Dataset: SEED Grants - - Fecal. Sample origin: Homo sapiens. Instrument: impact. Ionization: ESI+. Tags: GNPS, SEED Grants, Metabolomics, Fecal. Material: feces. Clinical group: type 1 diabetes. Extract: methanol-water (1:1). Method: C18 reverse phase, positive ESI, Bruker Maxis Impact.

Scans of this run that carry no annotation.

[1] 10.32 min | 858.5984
87.0464; 11 / 99.0821; 9 / 117.0928; 20 / 157.1085; 13 / 157.1253; 17 / 175.1388; 16 / 186.1295; 7 / 226.9574; 25 / 233.1821; 13 / 313.2029; 7 / 331.2163; 9 / 389.2613; 20 / 417.2512; 9 / 447.3036; 20 / 467.8321; 7 / 505.3440; 25 / 506.3524; 10 / 563.3896; 24 / 621.4318; 19 / 622.4327; 14 / 679.4713; 24 / 680.4718; 8 / 737.5194; 12 / 738.5177; 11 / 745.1887; 11 / 795.5673; 14 / 835.5901; 9 / 841.6029; 10 / 841.9406; 8 / 853.6014; 9 / 854.6093; 12 / 855.6413; 8 / 858.5986; 999

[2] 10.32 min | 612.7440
226.9574; 40 / 307.3184; 55 / 308.3037; 22 / 337.1107; 26 / 589.7421; 47 / 590.0791; 872 / 590.4150; 999 / 590.7492; 591 / 591.0841; 175 / 591.4139; 50 / 609.4275; 285 / 609.7620; 496 / 610.0956; 213 / 610.4356; 96 / 610.5643; 20 / 610.7620; 34

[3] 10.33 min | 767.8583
158.9688; 22 / 226.9570; 130 / 362.9337; 30 / 744.8619; 911 / 745.1962; 999 / 745.5319; 583 / 745.8646; 300 / 746.1983; 149 / 746.5315; 52 / 764.2097; 56 / 764.5436; 86 / 764.8788; 40

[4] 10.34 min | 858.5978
99.0827; 20 / 115.0772; 13 / 117.0919; 16 / 157.1072; 19 / 158.9664; 11 / 186.1314; 11 / 226.9562; 27 / 233.1806; 18 / 243.9465; 11 / 313.2053; 11 / 331.2179; 14 / 389.2592; 31 / 447.3045; 32 / 505.3454; 25 / 554.3827; 16 / 563.3930; 22 / 583.9057; 11 / 621.4312; 23 / 622.4330; 11 / 679.4728; 28 / 737.5199; 35 / 738.5227; 10 / 744.8695; 14 / 745.1941; 14 / 745.5360; 13 / 777.5439; 11 / 795.5704; 24 / 838.3140; 10 / 841.5916; 11 / 842.2701; 11 / 856.1048; 11 / 858.5985; 999

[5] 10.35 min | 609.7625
90.9794; 12 / 158.9695; 29 / 200.9560; 11 / 226.9571; 32 / 253.2235; 14 / 255.2377; 34 / 281.2586; 23 / 307.3184; 20 / 309.2864; 25 / 310.2922; 12 / 337.1142; 22 / 447.3080; 16 / 563.3856; 11 / 590.0800; 343 / 590.3389; 13 / 590.4153; 367 / 590.6922; 18 / 590.7471; 144 / 591.0847; 54 / 606.5545; 15 / 607.3980; 11 / 607.5490; 36 / 607.9257; 24 / 608.1798; 24 / 609.7623; 999

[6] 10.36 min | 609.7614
158.9694; 20 / 226.9550; 17 / 253.2200; 14 / 255.2356; 14 / 265.9744; 9 / 307.3142; 7 / 309.2877; 14 / 310.2924; 9 / 337.1091; 8 / 447.3031; 10 / 589.7299; 7 / 590.0095; 7 / 590.0803; 135 / 590.4145; 154 / 590.7466; 58 / 591.0816; 32 / 606.5613; 14 / 607.5399; 15 / 607.9281; 14 / 608.1777; 7 / 609.7614; 999

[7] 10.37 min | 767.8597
158.9675; 23 / 226.9567; 112 / 362.9323; 27 / 744.8614; 886 / 745.1978; 999 / 745.5303; 655 / 745.8659; 317 / 746.1985; 126 / 746.5308; 33 / 764.2072; 83 / 764.5436; 95 / 764.8813; 46 / 765.2094; 36 / 765.5424; 24

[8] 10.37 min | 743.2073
117.0932; 311 / 175.1376; 275 / 226.9549; 519 / 380.2558; 345 / 389.2612; 404 / 409.2749; 436 / 409.7765; 290 / 438.2975; 999 / 438.7986; 302 / 447.3042; 475 / 467.3225; 762 / 467.8218; 629 / 496.3435; 557 / 496.8448; 279 / 525.3613; 526 / 525.8600; 375 / 554.3837; 436 / 554.8942; 290 / 583.4048; 251 / 612.9242; 259 / 621.4321; 341 / 737.5159; 417 / 739.5360; 340 / 739.9130; 251 / 740.5212; 289

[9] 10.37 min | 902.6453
99.0842; 6 / 175.1374; 9 / 186.1303; 8 / 226.9559; 22 / 362.9332; 13 / 389.2632; 6 / 430.9238; 11 / 447.3019; 6 / 505.3442; 9 / 621.4318; 12 / 679.4667; 7 / 737.5202; 8 / 795.5660; 6 / 860.9544; 5 / 873.1285; 7 / 873.6214; 225 / 874.1236; 168 / 874.6280; 73 / 875.1316; 18 / 880.6276; 5 / 881.2901; 5 / 899.6481; 6 / 899.9692; 5 / 900.6368; 12 / 901.1365; 13 / 902.6443; 999

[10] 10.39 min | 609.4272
90.9800; 7 / 117.0949; 6 / 129.9887; 7 / 158.9682; 12 / 226.9577; 11 / 255.2371; 6 / 309.2854; 7 / 590.0823; 27 / 590.4122; 24 / 590.7512; 14 / 606.5620; 6 / 607.5439; 12 / 609.4266; 999

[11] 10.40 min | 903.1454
117.0957; 7 / 157.1233; 6 / 226.9573; 14 / 389.2592; 6 / 563.3906; 8 / 679.4695; 9 / 873.6223; 65 / 874.1229; 64 / 874.6246; 27 / 875.1248; 8 / 900.6322; 7 / 901.6371; 140 / 903.1460; 999

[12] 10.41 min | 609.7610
389.2589; 6 / 505.3463; 6 / 563.3912; 5 / 590.0843; 6 / 590.4141; 6 / 609.7616; 999

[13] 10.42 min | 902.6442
117.0941; 6 / 226.9563; 8 / 447.3050; 5 / 505.3483; 6 / 563.3836; 6 / 621.4323; 6 / 679.4692; 8 / 737.5176; 7 / 795.5641; 5 / 873.6272; 18 / 874.1288; 12 / 902.6441; 999

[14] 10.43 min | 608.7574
90.9779; 24 / 226.9564; 28 / 253.2240; 23 / 265.9684; 37 / 331.2165; 18 / 380.2522; 20 / 389.2581; 46 / 438.3008; 24 / 447.3003; 38 / 467.3204; 23 / 505.3479; 27 / 563.3816; 27 / 590.0842; 30 / 590.4170; 21 / 606.5641; 21 / 608.7549; 999

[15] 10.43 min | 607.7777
129.9903; 325 / 226.9576; 373 / 253.2258; 462 / 255.2379; 283 / 265.9691; 593 / 309.2868; 279 / 351.2378; 310 / 371.2490; 286 / 380.2609; 393 / 389.2595; 356 / 409.2752; 576 / 438.3003; 454 / 447.3072; 999 / 467.3173; 355 / 496.3411; 344 / 505.3448; 471 / 563.3832; 505 / 604.5338; 272

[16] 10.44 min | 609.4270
447.2994; 6 / 609.4271; 999

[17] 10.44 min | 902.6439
447.3021; 5 / 563.3884; 6 / 679.4717; 6 / 737.5146; 6 / 902.6445; 999

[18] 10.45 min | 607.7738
129.9901; 585 / 175.1371; 540 / 226.9576; 589 / 265.9700; 499 / 331.2170; 591 / 380.2565; 438 / 389.2577; 874 / 409.2793; 588 / 438.3005; 542 / 438.8008; 475 / 447.3045; 999 / 467.3189; 463 / 496.3390; 422 / 505.3486; 840 / 563.3876; 649 / 605.4322; 489

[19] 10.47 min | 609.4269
608.7552; 60 / 609.0892; 61 / 609.4270; 910 / 609.6215; 6 / 609.7614; 999

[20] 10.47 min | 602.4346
117.0935; 109 / 158.9670; 174 / 175.1370; 83 / 226.9600; 168 / 265.9696; 135 / 313.2086; 80 / 322.2128; 78 / 342.7307; 114 / 350.2191; 89 / 351.2354; 167 / 365.1431; 79 / 371.2482; 174 / 380.2551; 434 / 380.7582; 165 / 389.2604; 366 / 400.2716; 135 / 409.2755; 304 / 409.7787; 118 / 437.2905; 77 / 438.2986; 305 / 438.8013; 205 / 447.3014; 516 / 448.3043; 112 / 467.3185; 195 / 467.8156; 144 / 495.8329; 87 / 496.3386; 120 / 505.3470; 296 / 525.3629; 111 / 525.8644; 96 / 563.3850; 104 / 599.4116; 941 / 599.7443; 999 / 600.0787; 650 / 600.4157; 277 / 600.7520; 81

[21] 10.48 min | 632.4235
90.9795; 35 / 158.9683; 81 / 226.9571; 248 / 608.7621; 72 / 609.0910; 73 / 609.4274; 998 / 609.7618; 999 / 610.0958; 601 / 610.4327; 318 / 610.7685; 93 / 611.0967; 26 / 629.1070; 23 / 630.6286; 20

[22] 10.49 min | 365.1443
90.9793; 533 / 158.9686; 416 / 184.8946; 28 / 226.9573; 168 / 243.1076; 35 / 363.2249; 26 / 365.1447; 999

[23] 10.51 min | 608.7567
117.0941; 37 / 226.9558; 36 / 313.2049; 35 / 331.2141; 50 / 371.2525; 43 / 380.2541; 43 / 389.2576; 94 / 409.2752; 46 / 438.2975; 65 / 447.3002; 101 / 467.3188; 46 / 496.3422; 52 / 505.3462; 98 / 563.3896; 95 / 608.7540; 999

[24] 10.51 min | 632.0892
90.9787; 39 / 158.9682; 55 / 226.9571; 138 / 608.7523; 27 / 609.0850; 25 / 609.4263; 909 / 609.7610; 999 / 610.0947; 599 / 610.4305; 265 / 610.7654; 71 / 628.6296; 34 / 628.7747; 51 / 629.1086; 56 / 629.4450; 33 / 629.6252; 34 / 629.7780; 21

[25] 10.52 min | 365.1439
90.9785; 547 / 158.9674; 395 / 161.0223; 28 / 226.9587; 187 / 243.1017; 60 / 363.1894; 31 / 363.2228; 25 / 365.1451; 999

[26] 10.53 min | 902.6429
563.3900; 5 / 621.4300; 6 / 679.4746; 6 / 737.5173; 5 / 902.6429; 999

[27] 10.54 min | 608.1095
117.0939; 508 / 226.9567; 563 / 265.9691; 496 / 331.2194; 465 / 380.2556; 692 / 389.2592; 847 / 409.2777; 749 / 438.2949; 816 / 447.3007; 970 / 467.3176; 514 / 496.3452; 459 / 505.3476; 999 / 525.3636; 401 / 563.3851; 779 / 605.4286; 406

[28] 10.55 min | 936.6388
901.6372; 21 / 902.6440; 999 / 903.1463; 985 / 903.6475; 659 / 904.1500; 299 / 904.6525; 68 / 932.6732; 24 / 933.1675; 22

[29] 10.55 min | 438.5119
214.2578; 18 / 438.5132; 999

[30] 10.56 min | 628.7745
158.9681; 30 / 218.9239; 31 / 226.9580; 74 / 281.2540; 25 / 321.3336; 35 / 608.7561; 31 / 609.0931; 24 / 609.4263; 999 / 609.7614; 881 / 610.0976; 475 / 610.4319; 164 / 610.7618; 36 / 626.6086; 27 / 628.7742; 695

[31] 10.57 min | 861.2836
90.9775; 9 / 117.0936; 11 / 158.9696; 11 / 216.9299; 16 / 226.9565; 26 / 267.1816; 9 / 380.7631; 12 / 409.2780; 21 / 447.3048; 10 / 467.3184; 25 / 467.8200; 13 / 496.3450; 12 / 525.3659; 11 / 554.3735; 11 / 583.3958; 11 / 583.9048; 11 / 612.4316; 11 / 641.4553; 16 / 641.9527; 10 / 737.5198; 9 / 745.5321; 12 / 792.6170; 14 / 841.6023; 29 / 841.9290; 26 / 842.2768; 26 / 842.5911; 14 / 857.5951; 9 / 858.6048; 24 / 859.5496; 12 / 859.6013; 18 / 859.6888; 9 / 861.2831; 999

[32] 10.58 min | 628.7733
90.9797; 24 / 158.9683; 13 / 218.9252; 23 / 226.9577; 53 / 308.3038; 13 / 321.3349; 47 / 609.4264; 558 / 609.7615; 549 / 610.0239; 12 / 610.0963; 283 / 610.4302; 133 / 610.7650; 29 / 625.4521; 12 / 626.6113; 12 / 628.7752; 999

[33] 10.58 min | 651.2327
337.1125; 999 / 338.1165; 230 / 339.1189; 34 / 609.4268; 37 / 609.7616; 42 / 610.0964; 25 / 628.7747; 68 / 629.1091; 62 / 629.4485; 31

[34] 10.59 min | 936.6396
902.6432; 966 / 903.1458; 999 / 903.6467; 591 / 904.1487; 268 / 904.6553; 67 / 905.1544; 21 / 932.1720; 32 / 932.6691; 202 / 933.1727; 140 / 933.6721; 47

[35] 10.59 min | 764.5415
158.9662; 32 / 216.9293; 33 / 218.9247; 17 / 226.9568; 84 / 362.9337; 18 / 496.3413; 14 / 727.5231; 32 / 728.0312; 19 / 728.5245; 13 / 744.8607; 525 / 745.1968; 648 / 745.5319; 374 / 745.8633; 155 / 746.1989; 88 / 746.5308; 47 / 764.5428; 999

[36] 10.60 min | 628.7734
158.9665; 9 / 218.9250; 7 / 226.9558; 15 / 308.3024; 6 / 321.3340; 14 / 467.3170; 6 / 505.3443; 6 / 563.3916; 6 / 609.4260; 142 / 609.7604; 120 / 610.0947; 58 / 610.4319; 26 / 610.7654; 6 / 626.6118; 9 / 628.7740; 999

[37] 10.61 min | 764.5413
117.0942; 10 / 158.9677; 30 / 216.9271; 25 / 218.9255; 18 / 226.9565; 64 / 354.9008; 12 / 409.2778; 11 / 422.8885; 10 / 438.2987; 12 / 467.3206; 12 / 525.3600; 14 / 554.3735; 11 / 727.5237; 21 / 728.0284; 13 / 737.5322; 10 / 744.8617; 403 / 745.0500; 12 / 745.1969; 476 / 745.2973; 20 / 745.3961; 11 / 745.5292; 288 / 745.8625; 156 / 746.1987; 66 / 746.5333; 30 / 746.7804; 14 / 746.8520; 10 / 747.0250; 10 / 761.5362; 18 / 762.5236; 19 / 764.5420; 999

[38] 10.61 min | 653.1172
226.9561; 27 / 337.1120; 999 / 338.1153; 181 / 339.1165; 26 / 609.4240; 22 / 628.0995; 35 / 628.4328; 26 / 628.7731; 158 / 629.1092; 137 / 629.4432; 80 / 629.7783; 21 / 651.4578; 124 / 653.1162; 110

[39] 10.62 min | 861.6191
158.9685; 22 / 186.1286; 10 / 226.9580; 47 / 265.9623; 12 / 380.7689; 9 / 409.2791; 12 / 438.2993; 19 / 467.3218; 16 / 496.8448; 10 / 525.3578; 10 / 554.3868; 12 / 583.9211; 10 / 612.4331; 10 / 641.9525; 13 / 670.4680; 13 / 792.5942; 13 / 795.5541; 10 / 841.5887; 41 / 841.9366; 22 / 842.2722; 13 / 842.6045; 13 / 856.3820; 9 / 858.6150; 14 / 859.1086; 18 / 859.5377; 21 / 859.6039; 18 / 859.8035; 11 / 859.8625; 17 / 860.0287; 18 / 861.6172; 999

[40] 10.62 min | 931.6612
117.0927; 7 / 157.1074; 6 / 157.1241; 7 / 186.1280; 10 / 226.9561; 15 / 233.1795; 5 / 337.1150; 7 / 389.2596; 6 / 447.3023; 5 / 563.3890; 6 / 621.4380; 6 / 679.4697; 10 / 737.5079; 7 / 795.5566; 5 / 853.6029; 6 / 902.5068; 6 / 902.6419; 171 / 903.1446; 134 / 903.6468; 46 / 904.1526; 10 / 929.6349; 9 / 931.6644; 999
